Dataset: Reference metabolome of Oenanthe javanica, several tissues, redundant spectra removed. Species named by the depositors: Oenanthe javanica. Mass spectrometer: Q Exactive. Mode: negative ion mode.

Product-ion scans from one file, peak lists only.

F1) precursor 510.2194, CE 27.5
{"MZ": [467.1593, 450.2306, 425.1495, 203.0190, 191.0551, 96.9589, 71.0124, 69.0333, 61.9870, 59.0126], "y": [3, 2, 6, 3, 5, 12, 2, 4, 100, 8]}

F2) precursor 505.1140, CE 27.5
{"MZ": [505.1143, 417.0982, 313.0721, 225.0553, 197.0603, 181.0651, 122.0318, 121.0284], "y": [7, 10, 6, 2, 3, 4, 4, 100]}

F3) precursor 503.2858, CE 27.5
{"MZ": [268.2000, 267.1964, 253.0925, 249.1857, 191.0556, 167.1069, 161.0451, 149.0962, 113.0233, 101.0231, 89.0232, 71.0125, 61.9871, 59.0125], "y": [9, 100, 25, 15, 2, 20, 3, 2, 3, 5, 5, 6, 2, 13]}

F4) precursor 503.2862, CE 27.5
{"MZ": [417.1248, 191.0552, 96.9588, 71.0127, 69.0332, 59.0125], "y": [2, 4, 3, 2, 3, 100]}

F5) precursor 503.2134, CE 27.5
{"MZ": [59.0125], "y": [100]}

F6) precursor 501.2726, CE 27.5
{"MZ": [457.1584, 415.1497, 191.0552, 101.0232, 98.9548, 96.9589, 73.0282, 71.0125, 59.0125], "y": [2, 6, 3, 2, 3, 9, 2, 2, 100]}

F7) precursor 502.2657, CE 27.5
{"MZ": [305.2484, 279.2325, 78.9578, 61.9870], "y": [9, 4, 4, 100]}

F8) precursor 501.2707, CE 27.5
{"MZ": [415.1646, 96.9589, 59.0125], "y": [4, 8, 100]}

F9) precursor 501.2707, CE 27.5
{"MZ": [399.2385, 381.2289, 265.1813, 161.0444, 113.0234, 101.0232, 89.0232, 85.0282, 73.0281, 71.0125, 59.0125], "y": [10, 3, 2, 2, 3, 5, 3, 2, 2, 7, 100]}

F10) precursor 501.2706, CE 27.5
{"MZ": [457.1754, 416.1676, 415.1645, 103.0024, 96.9589, 79.9561, 59.0125], "y": [9, 3, 22, 2, 25, 2, 100]}

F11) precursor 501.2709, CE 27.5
{"MZ": [457.1753, 416.1684, 415.1648, 103.0025, 96.9589, 79.9560, 59.0125], "y": [12, 4, 30, 3, 34, 2, 100]}

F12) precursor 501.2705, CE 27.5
{"MZ": [59.0125], "y": [100]}
